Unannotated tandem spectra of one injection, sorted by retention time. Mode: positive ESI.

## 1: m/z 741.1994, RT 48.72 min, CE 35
```text
502.928 0.300
574.333 0.345
575.155 0.342
626.528 0.385
648.307 0.294
655.111 0.290
722.372 0.938
723.089 1.000
723.759 0.763
730.812 0.260
```

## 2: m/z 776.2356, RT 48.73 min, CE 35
```text
267.121 0.188
281.101 1.000
340.991 0.306
355.130 0.361
371.049 0.466
429.026 0.577
444.894 0.329
502.852 0.866
739.926 0.358
740.708 0.980
```

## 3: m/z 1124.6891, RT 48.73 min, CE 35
```text
994.616 0.064
995.654 0.083
1037.776 0.031
1038.682 0.039
1065.687 0.693
1066.664 1.000
1067.742 0.063
1096.615 0.042
1105.660 0.141
1106.687 0.268
```

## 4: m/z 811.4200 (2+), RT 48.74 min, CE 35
```text
666.099 0.103
680.117 0.511
681.052 0.080
722.671 0.128
736.607 1.000
737.528 0.146
788.088 0.177
793.169 0.082
1164.546 0.141
1165.520 0.081
```

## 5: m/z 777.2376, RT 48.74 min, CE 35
```text
281.097 0.926
282.099 0.278
355.083 0.243
370.949 0.344
428.980 0.427
430.071 0.285
502.853 0.405
503.885 0.359
740.539 1.000
741.501 0.799
```

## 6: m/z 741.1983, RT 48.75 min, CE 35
```text
281.067 0.260
500.262 0.204
544.761 0.258
574.558 0.240
592.716 0.327
627.401 0.302
722.415 0.387
723.523 1.000
725.749 0.378
732.130 0.262
```

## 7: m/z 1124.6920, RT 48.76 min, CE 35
```text
994.653 0.053
995.648 0.067
1038.647 0.042
1065.638 0.647
1066.653 1.000
1067.679 0.055
1095.688 0.026
1096.691 0.036
1105.640 0.143
1106.663 0.242
```

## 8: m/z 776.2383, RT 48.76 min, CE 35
```text
281.011 0.928
341.072 0.225
355.151 0.236
370.918 0.381
429.105 0.645
444.963 0.375
502.969 0.908
518.758 0.181
739.557 0.218
740.499 1.000
```

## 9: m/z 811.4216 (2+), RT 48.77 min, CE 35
```text
666.066 0.106
680.106 0.485
722.617 0.112
736.592 1.000
737.451 0.180
787.847 0.081
788.613 0.099
793.171 0.080
1164.474 0.170
1165.530 0.112
```

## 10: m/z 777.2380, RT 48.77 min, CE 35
```text
281.056 0.897
354.955 0.169
370.962 0.383
429.006 0.312
430.178 0.186
444.824 0.216
502.896 0.406
503.903 0.207
740.677 1.000
741.658 0.636
```

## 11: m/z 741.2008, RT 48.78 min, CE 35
```text
281.145 0.171
472.357 0.184
574.327 0.318
575.679 0.182
576.734 0.181
593.146 0.319
626.381 0.207
694.052 0.273
722.601 0.957
723.493 1.000
```

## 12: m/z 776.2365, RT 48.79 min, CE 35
```text
267.105 0.179
281.083 0.902
341.040 0.213
355.115 0.313
371.006 0.276
429.072 0.467
444.881 0.340
502.822 0.735
518.904 0.139
740.541 1.000
```

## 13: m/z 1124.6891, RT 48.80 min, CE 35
```text
995.624 0.064
1038.615 0.046
1065.678 0.223
1066.649 1.000
1067.732 0.056
1096.793 0.039
1105.816 0.057
1106.688 0.240
1107.656 0.020
```

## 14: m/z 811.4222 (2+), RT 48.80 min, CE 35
```text
666.050 0.199
679.815 0.567
680.557 0.423
722.636 0.244
736.308 0.830
737.026 1.000
788.097 0.291
793.213 0.129
1164.510 0.263
1165.555 0.159
```

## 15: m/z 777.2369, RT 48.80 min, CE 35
```text
281.098 0.965
282.162 0.298
371.057 0.359
428.938 0.568
444.983 0.347
502.960 0.743
504.076 0.309
740.422 1.000
741.536 0.958
758.418 0.295
```

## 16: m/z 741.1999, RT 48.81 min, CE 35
```text
281.256 0.250
428.947 0.267
592.192 0.502
627.665 0.243
705.064 0.200
722.513 1.000
723.566 0.912
724.598 0.309
725.263 0.295
726.033 0.277
```

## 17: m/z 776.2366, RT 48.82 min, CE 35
```text
267.103 0.229
281.142 0.926
340.953 0.230
355.118 0.313
371.000 0.481
429.048 0.499
444.857 0.379
502.839 0.839
739.923 0.276
740.652 1.000
```

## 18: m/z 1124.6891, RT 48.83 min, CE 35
```text
994.570 0.041
995.567 0.077
1038.760 0.048
1065.598 0.539
1066.604 1.000
1067.633 0.070
1096.677 0.039
1105.637 0.117
1106.593 0.249
```

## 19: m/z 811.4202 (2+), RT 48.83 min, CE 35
```text
666.513 0.074
680.063 0.460
681.016 0.079
722.609 0.127
736.569 1.000
737.500 0.191
788.095 0.209
1065.505 0.071
1164.487 0.160
1165.527 0.107
```

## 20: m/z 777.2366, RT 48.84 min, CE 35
```text
281.097 0.684
355.082 0.280
371.003 0.270
429.041 0.412
444.811 0.302
502.883 0.661
503.885 0.310
739.708 0.233
740.522 1.000
741.525 0.710
```

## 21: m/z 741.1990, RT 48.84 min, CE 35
```text
281.151 0.302
554.124 0.272
591.617 0.240
626.538 0.192
627.549 0.304
695.222 0.514
709.431 0.192
722.615 1.000
723.461 0.466
724.813 0.197
```

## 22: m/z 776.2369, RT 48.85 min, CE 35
```text
267.104 0.194
281.131 0.947
341.105 0.238
355.122 0.350
370.989 0.436
429.065 0.562
445.030 0.296
502.811 0.851
739.637 0.206
740.570 1.000
```

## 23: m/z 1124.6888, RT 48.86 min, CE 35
```text
994.596 0.033
995.616 0.060
1038.701 0.043
1065.647 0.429
1066.627 1.000
1067.623 0.064
1095.712 0.023
1096.735 0.031
1105.718 0.114
1106.653 0.211
```

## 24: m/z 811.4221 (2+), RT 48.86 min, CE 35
```text
666.073 0.140
679.783 0.251
680.501 0.267
722.603 0.117
736.580 1.000
737.501 0.173
787.880 0.112
788.593 0.105
1164.557 0.154
1165.553 0.094
```

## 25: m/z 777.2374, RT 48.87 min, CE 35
```text
281.068 0.792
282.198 0.335
355.112 0.341
371.012 0.341
429.034 0.508
445.110 0.272
502.754 0.477
503.895 0.494
740.458 0.812
741.546 1.000
```

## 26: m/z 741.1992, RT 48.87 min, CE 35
```text
281.094 0.449
448.141 0.423
502.930 0.709
558.633 0.346
627.017 0.738
648.458 0.310
695.599 0.415
722.527 0.659
723.494 1.000
724.878 0.444
```

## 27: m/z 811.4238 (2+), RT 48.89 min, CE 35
```text
666.557 0.087
680.080 0.509
681.008 0.120
723.022 0.088
736.581 1.000
737.456 0.201
787.871 0.131
788.589 0.149
1164.527 0.198
1165.546 0.103
```

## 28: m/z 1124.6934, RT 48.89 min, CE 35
```text
864.602 0.020
994.602 0.041
995.623 0.081
1038.619 0.039
1065.656 0.464
1066.598 1.000
1067.672 0.061
1096.735 0.036
1105.647 0.081
1106.645 0.278
```

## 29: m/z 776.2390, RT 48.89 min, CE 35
```text
267.122 0.143
281.117 0.642
341.083 0.205
355.095 0.255
371.046 0.268
429.068 0.378
445.031 0.281
502.821 0.583
739.777 0.145
740.496 1.000
```

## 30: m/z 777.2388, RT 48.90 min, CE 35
```text
281.052 0.573
282.141 0.228
355.116 0.196
429.015 0.306
444.912 0.208
502.883 0.390
503.945 0.243
740.452 1.000
741.578 0.676
759.443 0.172
```

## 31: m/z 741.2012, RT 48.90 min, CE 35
```text
280.977 0.183
444.056 0.142
574.467 0.276
591.125 0.167
665.579 0.168
694.926 0.306
705.529 0.130
722.633 1.000
723.549 0.200
724.967 0.290
```

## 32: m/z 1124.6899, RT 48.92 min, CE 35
```text
994.510 0.039
995.589 0.073
1037.722 0.023
1038.666 0.032
1065.818 0.638
1066.681 1.000
1067.650 0.073
1096.644 0.041
1105.654 0.105
1106.672 0.300
```

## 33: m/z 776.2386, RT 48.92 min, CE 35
```text
267.018 0.209
281.112 0.786
340.985 0.209
355.067 0.309
371.001 0.373
429.034 0.431
444.935 0.355
502.894 0.792
518.936 0.164
740.274 1.000
```

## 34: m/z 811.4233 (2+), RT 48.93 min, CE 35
```text
680.068 0.510
722.592 0.154
736.604 1.000
737.431 0.183
788.111 0.187
793.270 0.082
801.847 0.104
1164.543 0.163
1165.524 0.107
1221.526 0.083
```

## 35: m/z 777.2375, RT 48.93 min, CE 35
```text
281.114 0.856
355.167 0.360
370.922 0.438
428.992 0.585
444.900 0.558
502.825 0.741
503.856 0.354
740.209 0.652
740.824 1.000
741.583 0.627
```

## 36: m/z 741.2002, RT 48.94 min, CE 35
```text
281.035 0.431
438.447 0.206
501.357 0.283
553.758 0.387
626.100 0.257
626.886 0.325
681.294 0.260
694.385 0.396
722.659 0.553
723.412 1.000
```

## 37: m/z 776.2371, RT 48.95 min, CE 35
```text
267.095 0.232
281.046 1.000
341.132 0.277
355.097 0.356
370.990 0.428
429.033 0.574
444.976 0.385
502.871 0.830
739.548 0.159
740.469 0.875
```

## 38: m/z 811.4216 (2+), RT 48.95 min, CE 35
```text
666.065 0.118
680.127 0.486
681.117 0.076
722.726 0.105
736.637 1.000
737.618 0.164
788.109 0.169
793.697 0.077
1164.564 0.173
1165.542 0.106
```

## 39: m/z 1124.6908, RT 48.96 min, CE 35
```text
994.571 0.040
995.621 0.068
1038.686 0.034
1065.660 0.499
1066.634 1.000
1067.679 0.055
1096.679 0.036
1105.811 0.148
1106.702 0.253
1107.716 0.021
```

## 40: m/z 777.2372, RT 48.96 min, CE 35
```text
267.112 0.209
281.043 0.725
342.131 0.176
354.974 0.214
370.984 0.369
429.083 0.482
502.876 0.430
503.820 0.257
740.637 1.000
741.679 0.686
```

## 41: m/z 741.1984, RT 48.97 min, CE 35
```text
280.862 0.244
554.345 0.311
592.961 0.239
648.537 0.248
655.294 0.264
708.357 0.352
722.562 1.000
723.680 0.791
724.733 0.321
726.063 0.321
```

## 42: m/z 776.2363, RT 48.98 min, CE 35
```text
267.045 0.280
281.099 1.000
341.047 0.203
355.109 0.275
371.011 0.390
429.029 0.591
444.918 0.414
503.001 0.719
740.109 0.684
740.813 0.701
```

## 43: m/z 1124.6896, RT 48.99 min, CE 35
```text
864.569 0.027
994.689 0.038
995.629 0.079
1038.664 0.049
1065.796 0.384
1066.658 1.000
1067.610 0.080
1096.737 0.039
1105.795 0.091
1106.650 0.261
```

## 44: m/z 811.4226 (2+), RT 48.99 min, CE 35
```text
666.508 0.092
680.082 0.498
680.973 0.100
722.655 0.115
736.592 1.000
737.483 0.164
788.081 0.153
793.208 0.079
1164.533 0.188
1165.572 0.107
```

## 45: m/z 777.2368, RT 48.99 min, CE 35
```text
281.203 0.665
282.107 0.413
341.038 0.306
355.132 0.297
370.877 0.292
430.075 0.377
502.898 0.478
503.903 0.427
740.494 0.817
741.602 1.000
```

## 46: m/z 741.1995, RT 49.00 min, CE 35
```text
281.282 0.436
428.810 0.343
512.798 0.347
627.381 0.354
694.769 0.448
708.777 0.401
722.480 0.960
723.404 1.000
724.777 0.424
725.543 0.317
```

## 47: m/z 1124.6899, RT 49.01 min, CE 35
```text
899.598 0.022
994.643 0.037
995.626 0.082
1038.718 0.041
1065.748 0.463
1066.638 1.000
1067.728 0.064
1096.621 0.043
1105.751 0.081
1106.683 0.266
```

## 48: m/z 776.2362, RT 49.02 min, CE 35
```text
267.035 0.153
281.128 0.739
341.040 0.237
355.128 0.282
370.827 0.267
429.016 0.325
444.939 0.285
502.805 0.649
518.749 0.172
740.647 1.000
```

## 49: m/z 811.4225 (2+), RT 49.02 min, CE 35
```text
666.043 0.188
680.102 0.855
681.070 0.150
722.646 0.213
736.338 1.000
737.067 0.894
788.127 0.303
1065.490 0.142
1164.586 0.239
1165.584 0.206
```

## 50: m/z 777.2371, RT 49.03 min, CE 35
```text
281.153 0.692
282.084 0.285
371.080 0.369
429.154 0.401
444.939 0.340
445.913 0.227
502.876 0.345
503.877 0.315
740.381 0.597
741.492 1.000
```

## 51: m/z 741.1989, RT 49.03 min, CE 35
```text
281.073 0.424
502.263 0.210
521.460 0.167
593.079 0.463
627.553 0.206
691.088 0.207
697.921 0.220
722.491 1.000
723.516 0.746
725.766 0.327
```

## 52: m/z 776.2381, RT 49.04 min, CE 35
```text
267.147 0.139
281.086 0.708
341.085 0.218
355.174 0.244
370.995 0.413
429.002 0.300
444.936 0.284
502.852 0.642
518.855 0.148
740.457 1.000
```

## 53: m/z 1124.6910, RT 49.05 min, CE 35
```text
994.583 0.049
995.620 0.082
1037.631 0.028
1038.755 0.029
1065.596 0.548
1066.628 1.000
1067.610 0.058
1096.725 0.038
1105.641 0.141
1106.645 0.280
```

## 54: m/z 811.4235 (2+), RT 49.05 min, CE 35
```text
666.035 0.210
680.066 0.945
681.056 0.182
722.626 0.159
736.351 0.949
737.002 1.000
788.156 0.343
1065.453 0.112
1164.494 0.276
1165.539 0.156
```

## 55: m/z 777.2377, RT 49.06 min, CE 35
```text
281.163 0.643
282.191 0.226
355.111 0.234
370.939 0.220
429.055 0.367
445.103 0.219
502.737 0.265
503.807 0.454
740.614 0.479
741.564 1.000
```

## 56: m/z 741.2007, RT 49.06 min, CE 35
```text
280.990 0.193
553.578 0.171
593.238 0.176
627.681 0.186
683.266 0.205
708.252 0.357
722.488 1.000
723.487 0.671
725.201 0.210
725.895 0.435
```

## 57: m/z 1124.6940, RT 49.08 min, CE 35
```text
994.633 0.049
995.649 0.070
1037.684 0.026
1038.655 0.038
1065.682 0.640
1066.658 1.000
1067.668 0.062
1096.664 0.037
1105.662 0.154
1106.682 0.243
```

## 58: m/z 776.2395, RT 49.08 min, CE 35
```text
281.074 0.916
341.081 0.290
354.996 0.440
370.967 0.595
429.042 0.625
444.901 0.439
502.975 0.765
518.592 0.260
739.920 0.662
740.742 1.000
```

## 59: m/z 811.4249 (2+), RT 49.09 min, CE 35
```text
666.544 0.086
680.092 0.441
681.041 0.075
722.689 0.125
736.602 1.000
737.445 0.154
788.085 0.182
793.218 0.065
1164.538 0.157
1165.553 0.106
```

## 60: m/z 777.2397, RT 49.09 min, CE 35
```text
281.171 0.931
282.124 0.296
370.942 0.458
429.062 0.337
444.987 0.287
502.759 0.529
503.991 0.326
739.739 0.333
740.501 0.774
741.426 1.000
```

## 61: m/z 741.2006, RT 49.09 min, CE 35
```text
281.088 0.209
500.679 0.307
501.978 0.243
626.569 0.255
649.021 0.223
722.558 1.000
723.520 0.960
724.328 0.295
725.733 0.231
729.160 0.199
```

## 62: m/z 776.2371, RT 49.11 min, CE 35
```text
267.039 0.131
281.087 0.795
341.008 0.213
355.071 0.296
370.937 0.334
429.058 0.454
445.071 0.250
502.841 0.724
739.669 0.145
740.468 1.000
```

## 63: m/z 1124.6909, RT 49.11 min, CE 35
```text
864.533 0.020
994.557 0.038
995.600 0.074
1038.677 0.037
1065.638 0.552
1066.633 1.000
1067.693 0.052
1096.685 0.032
1105.654 0.119
1106.653 0.252
```

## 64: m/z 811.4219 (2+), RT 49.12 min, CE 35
```text
666.078 0.127
680.068 0.436
680.984 0.102
722.585 0.118
736.611 1.000
737.553 0.143
788.129 0.123
801.743 0.069
1164.568 0.135
1165.556 0.104
```

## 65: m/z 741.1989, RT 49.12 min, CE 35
```text
281.223 0.196
592.762 0.192
626.605 0.185
647.314 0.185
648.503 0.196
718.434 0.207
722.357 1.000
723.101 0.533
723.914 0.305
726.016 0.234
```

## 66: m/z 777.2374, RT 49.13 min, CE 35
```text
281.034 0.506
355.128 0.211
370.966 0.219
428.940 0.209
444.920 0.210
502.840 0.422
503.937 0.253
739.763 0.187
740.547 1.000
741.648 0.368
```

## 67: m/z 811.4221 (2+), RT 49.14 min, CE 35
```text
680.084 0.423
681.033 0.093
723.075 0.085
736.582 1.000
737.491 0.184
787.808 0.095
788.534 0.099
793.243 0.076
1164.549 0.142
1165.532 0.078
```

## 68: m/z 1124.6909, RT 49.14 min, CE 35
```text
994.552 0.025
995.582 0.076
1038.660 0.028
1065.670 0.257
1066.624 1.000
1067.709 0.070
1096.733 0.037
1105.806 0.062
1106.684 0.219
1107.758 0.022
```

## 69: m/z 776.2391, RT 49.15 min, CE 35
```text
267.080 0.144
281.140 0.754
341.076 0.188
355.090 0.242
370.960 0.330
429.004 0.361
444.906 0.210
503.019 0.550
518.871 0.102
740.391 1.000
```

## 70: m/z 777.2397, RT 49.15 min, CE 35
```text
281.105 0.623
282.128 0.194
355.042 0.202
370.956 0.422
428.939 0.345
444.841 0.202
502.880 0.498
504.008 0.200
740.557 1.000
741.570 0.743
```

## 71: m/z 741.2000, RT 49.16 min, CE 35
```text
281.033 0.222
501.390 0.176
574.135 0.207
648.441 0.129
654.229 0.241
694.794 0.272
709.204 0.231
722.440 1.000
723.494 0.782
725.635 0.290
```

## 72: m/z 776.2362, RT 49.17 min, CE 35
```text
267.083 0.224
281.143 0.752
341.055 0.217
355.111 0.327
370.923 0.393
429.044 0.438
444.954 0.356
502.453 0.175
503.072 0.544
740.523 1.000
```

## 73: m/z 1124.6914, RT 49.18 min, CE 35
```text
994.620 0.025
995.621 0.073
1038.638 0.047
1065.658 0.365
1066.642 1.000
1067.692 0.079
1096.690 0.038
1105.779 0.090
1106.687 0.252
1107.637 0.022
```

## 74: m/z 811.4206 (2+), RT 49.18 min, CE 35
```text
666.505 0.093
680.073 0.467
680.963 0.091
723.095 0.085
736.584 1.000
737.542 0.201
787.839 0.119
788.553 0.103
1164.513 0.170
1165.553 0.119
```

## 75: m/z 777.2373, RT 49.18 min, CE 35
```text
281.134 0.476
355.100 0.277
429.094 0.265
430.131 0.245
444.874 0.300
502.914 0.338
503.807 0.261
740.423 0.438
741.331 1.000
759.416 0.225
```

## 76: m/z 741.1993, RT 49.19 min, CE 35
```text
281.085 0.410
429.092 0.203
627.323 0.417
682.416 0.216
694.980 0.287
705.167 0.304
722.507 0.976
723.508 1.000
724.435 0.205
725.139 0.443
```

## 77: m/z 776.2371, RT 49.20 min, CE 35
```text
267.100 0.218
281.181 1.000
341.122 0.301
355.021 0.272
370.955 0.490
429.026 0.443
444.968 0.324
502.956 0.839
739.669 0.146
740.600 0.982
```

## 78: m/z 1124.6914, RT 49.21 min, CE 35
```text
994.584 0.050
995.596 0.065
1038.652 0.050
1065.625 0.509
1066.631 1.000
1067.721 0.071
1096.661 0.038
1105.603 0.117
1106.621 0.258
1107.657 0.025
```

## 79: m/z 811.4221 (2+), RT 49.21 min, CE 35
```text
666.511 0.072
679.851 0.267
680.476 0.279
722.692 0.102
736.583 1.000
737.453 0.156
787.916 0.115
788.534 0.090
1164.537 0.175
1165.601 0.119
```

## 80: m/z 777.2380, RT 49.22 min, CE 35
```text
281.074 0.714
341.003 0.250
355.068 0.336
370.908 0.321
429.020 0.399
444.951 0.226
502.881 0.546
503.928 0.236
740.683 1.000
741.649 0.346
```

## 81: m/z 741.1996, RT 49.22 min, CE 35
```text
281.202 0.326
445.170 0.238
518.249 0.235
553.540 0.311
609.388 0.225
627.517 0.252
649.481 0.237
722.681 1.000
723.488 0.602
725.206 0.486
```

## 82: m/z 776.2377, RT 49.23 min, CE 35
```text
281.132 0.710
341.083 0.266
355.133 0.387
370.927 0.411
429.033 0.483
444.889 0.434
502.823 0.667
739.593 0.168
740.596 1.000
758.610 0.170
```

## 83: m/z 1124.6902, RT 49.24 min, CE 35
```text
994.594 0.051
995.661 0.079
1038.639 0.039
1065.617 0.642
1066.632 1.000
1067.713 0.065
1095.665 0.028
1096.622 0.031
1105.686 0.142
1106.676 0.276
```

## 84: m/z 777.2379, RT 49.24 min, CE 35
```text
281.155 0.539
282.247 0.179
355.185 0.203
370.935 0.313
428.999 0.283
444.902 0.203
502.868 0.358
503.900 0.194
740.482 1.000
741.684 0.299
```

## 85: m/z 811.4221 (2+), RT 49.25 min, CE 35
```text
666.113 0.179
680.083 0.690
680.982 0.143
722.655 0.196
736.346 0.827
737.060 1.000
787.878 0.139
788.718 0.157
1164.530 0.248
1165.555 0.161
```

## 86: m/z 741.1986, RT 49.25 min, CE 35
```text
281.230 0.191
501.370 0.317
502.997 0.183
592.898 0.285
695.159 0.422
704.873 0.203
716.221 0.156
722.539 1.000
723.505 0.449
724.367 0.180
```

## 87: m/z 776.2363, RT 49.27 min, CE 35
```text
267.143 0.142
281.148 0.788
341.097 0.276
355.164 0.253
370.945 0.346
429.094 0.362
444.952 0.303
503.048 0.569
739.678 0.128
740.562 1.000
```

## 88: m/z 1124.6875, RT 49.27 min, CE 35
```text
994.655 0.047
995.676 0.058
1037.715 0.027
1038.583 0.029
1065.652 0.564
1066.634 1.000
1067.602 0.061
1096.694 0.031
1105.673 0.139
1106.675 0.222
```

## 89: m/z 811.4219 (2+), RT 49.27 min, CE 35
```text
666.153 0.141
680.086 0.493
681.045 0.085
722.683 0.150
736.607 1.000
737.565 0.149
787.886 0.111
788.586 0.105
1164.525 0.174
1165.558 0.105
```

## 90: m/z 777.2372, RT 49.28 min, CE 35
```text
281.175 0.793
282.204 0.389
355.009 0.280
371.001 0.437
428.954 0.366
444.828 0.279
502.872 0.723
739.873 0.322
740.485 1.000
741.475 0.729
```

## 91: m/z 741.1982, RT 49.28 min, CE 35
```text
280.970 0.350
529.353 0.201
575.157 0.240
592.808 0.251
647.568 0.202
695.624 0.471
722.564 1.000
723.422 0.855
724.778 0.215
725.696 0.469
```

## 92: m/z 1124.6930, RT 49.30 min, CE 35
```text
994.783 0.038
995.654 0.070
1038.638 0.031
1065.643 0.386
1066.617 1.000
1067.551 0.067
1096.763 0.038
1105.682 0.075
1106.672 0.268
```

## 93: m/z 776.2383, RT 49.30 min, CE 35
```text
267.130 0.188
281.070 0.861
341.069 0.202
355.102 0.266
371.064 0.449
429.015 0.431
444.971 0.335
502.876 0.688
739.614 0.248
740.570 1.000
```

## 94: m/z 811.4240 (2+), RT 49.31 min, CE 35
```text
666.079 0.111
680.127 0.519
681.065 0.093
722.663 0.122
736.603 1.000
737.495 0.184
788.121 0.169
1065.524 0.074
1164.495 0.145
1165.535 0.109
```

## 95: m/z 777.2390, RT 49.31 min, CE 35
```text
281.193 0.657
370.893 0.382
372.009 0.296
428.976 0.380
430.072 0.339
445.056 0.212
502.745 0.479
503.943 0.324
740.927 1.000
741.690 0.417
```

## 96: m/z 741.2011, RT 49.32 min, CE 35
```text
488.041 0.149
491.929 0.148
502.662 0.147
627.615 0.425
695.333 0.263
696.843 0.344
704.517 0.167
722.441 1.000
723.448 0.621
725.153 0.332
```

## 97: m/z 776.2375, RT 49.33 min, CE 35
```text
267.106 0.169
281.070 1.000
341.086 0.300
355.103 0.271
370.923 0.454
429.010 0.623
444.974 0.333
502.815 0.987
739.564 0.138
740.538 0.971
```

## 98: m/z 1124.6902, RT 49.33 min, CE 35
```text
864.453 0.025
994.662 0.032
995.583 0.072
1038.657 0.037
1065.781 0.344
1066.662 1.000
1067.759 0.053
1096.664 0.044
1105.688 0.061
1106.632 0.265
```

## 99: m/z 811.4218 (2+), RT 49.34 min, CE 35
```text
665.822 0.082
680.082 0.498
722.355 0.080
736.575 1.000
737.487 0.233
787.809 0.092
788.528 0.126
1065.465 0.086
1164.513 0.172
1165.509 0.106
```

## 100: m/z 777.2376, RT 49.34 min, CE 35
```text
281.051 0.819
355.195 0.284
370.981 0.371
428.966 0.265
430.081 0.241
502.802 0.384
503.970 0.419
740.590 1.000
741.570 0.786
758.454 0.291
```

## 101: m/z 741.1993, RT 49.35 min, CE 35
```text
553.307 0.518
561.738 0.745
593.109 0.406
627.285 0.475
648.371 0.539
695.395 0.507
705.330 0.351
722.532 1.000
723.243 0.983
725.202 0.485
```

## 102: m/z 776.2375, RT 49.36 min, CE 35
```text
267.171 0.184
281.097 0.734
341.047 0.188
355.085 0.269
370.976 0.313
429.091 0.332
444.930 0.239
502.902 0.450
518.801 0.118
740.448 1.000
```

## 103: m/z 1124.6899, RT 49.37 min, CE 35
```text
994.722 0.040
995.659 0.062
1038.711 0.042
1065.583 0.362
1066.606 1.000
1067.708 0.063
1095.760 0.022
1096.711 0.033
1105.563 0.076
1106.621 0.236
```

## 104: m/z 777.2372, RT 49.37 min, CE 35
```text
281.146 0.481
355.048 0.270
371.013 0.387
372.063 0.281
429.069 0.416
502.999 0.369
503.883 0.388
740.634 0.492
741.551 1.000
758.487 0.268
```

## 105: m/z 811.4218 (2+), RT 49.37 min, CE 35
```text
665.772 0.100
666.522 0.093
679.929 0.302
680.596 0.272
722.401 0.094
736.618 1.000
737.558 0.254
788.100 0.221
1164.533 0.169
1165.541 0.112
```

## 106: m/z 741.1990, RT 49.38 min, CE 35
```text
488.867 0.155
538.965 0.133
574.466 0.228
626.437 0.284
627.521 0.229
648.155 0.144
650.899 0.128
722.469 1.000
723.545 0.529
724.694 0.145
```

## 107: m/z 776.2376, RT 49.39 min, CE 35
```text
267.031 0.169
281.133 0.858
341.130 0.275
355.078 0.250
370.922 0.419
429.008 0.338
444.980 0.421
502.794 0.766
739.368 0.151
740.485 1.000
```

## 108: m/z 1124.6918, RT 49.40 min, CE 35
```text
864.552 0.024
994.564 0.034
995.636 0.063
1038.586 0.036
1065.644 0.474
1066.643 1.000
1067.699 0.048
1096.622 0.037
1105.724 0.117
1106.675 0.239
```

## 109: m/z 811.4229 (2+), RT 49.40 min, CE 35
```text
666.027 0.178
679.782 0.412
680.480 0.414
722.674 0.234
736.307 0.791
737.028 1.000
788.162 0.255
793.633 0.137
1164.536 0.253
1165.567 0.183
```

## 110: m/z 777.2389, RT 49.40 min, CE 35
```text
281.114 0.630
282.130 0.256
340.976 0.239
355.189 0.279
371.021 0.221
429.041 0.339
502.806 0.431
503.853 0.290
740.529 1.000
741.508 0.591
```

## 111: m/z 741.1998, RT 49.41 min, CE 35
```text
281.333 0.218
371.111 0.153
390.163 0.143
444.438 0.201
627.586 0.209
648.679 0.195
694.627 0.142
722.581 0.781
723.483 1.000
725.260 0.172
```

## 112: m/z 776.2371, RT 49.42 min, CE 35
```text
281.165 1.000
341.116 0.294
355.111 0.394
370.966 0.378
429.042 0.521
444.994 0.275
502.876 0.754
739.951 0.486
740.693 0.737
757.353 0.154
```

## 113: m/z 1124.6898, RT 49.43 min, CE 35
```text
994.599 0.032
995.677 0.074
1038.677 0.047
1065.649 0.266
1066.615 1.000
1067.615 0.065
1096.664 0.037
1105.733 0.075
1106.663 0.252
```

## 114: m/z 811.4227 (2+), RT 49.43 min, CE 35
```text
666.047 0.240
679.844 0.436
680.487 0.550
722.604 0.205
736.272 1.000
737.023 0.956
788.112 0.327
1164.577 0.284
1165.577 0.178
1221.614 0.123
```

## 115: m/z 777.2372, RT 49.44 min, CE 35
```text
267.081 0.218
281.084 0.540
370.987 0.336
429.047 0.250
430.011 0.218
444.952 0.267
502.860 0.620
503.889 0.314
740.616 1.000
741.451 0.521
```

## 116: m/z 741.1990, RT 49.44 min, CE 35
```text
325.212 0.221
433.198 0.184
593.044 0.315
627.225 0.256
655.439 0.184
695.471 0.272
708.147 0.170
722.320 0.519
723.344 1.000
725.539 0.214
```

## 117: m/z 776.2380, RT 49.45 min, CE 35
```text
267.023 0.171
281.034 0.803
296.959 0.142
341.050 0.259
355.137 0.243
370.936 0.461
428.957 0.493
444.924 0.270
502.790 0.769
740.513 1.000
```

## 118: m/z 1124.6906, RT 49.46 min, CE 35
```text
994.612 0.059
995.719 0.073
1038.652 0.038
1065.698 0.688
1066.640 1.000
1067.677 0.070
1095.721 0.026
1096.698 0.036
1105.694 0.167
1106.692 0.272
```

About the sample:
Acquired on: LTQ-FT (Thermo Fisher Scientific)
This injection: a blank or control run
Dataset: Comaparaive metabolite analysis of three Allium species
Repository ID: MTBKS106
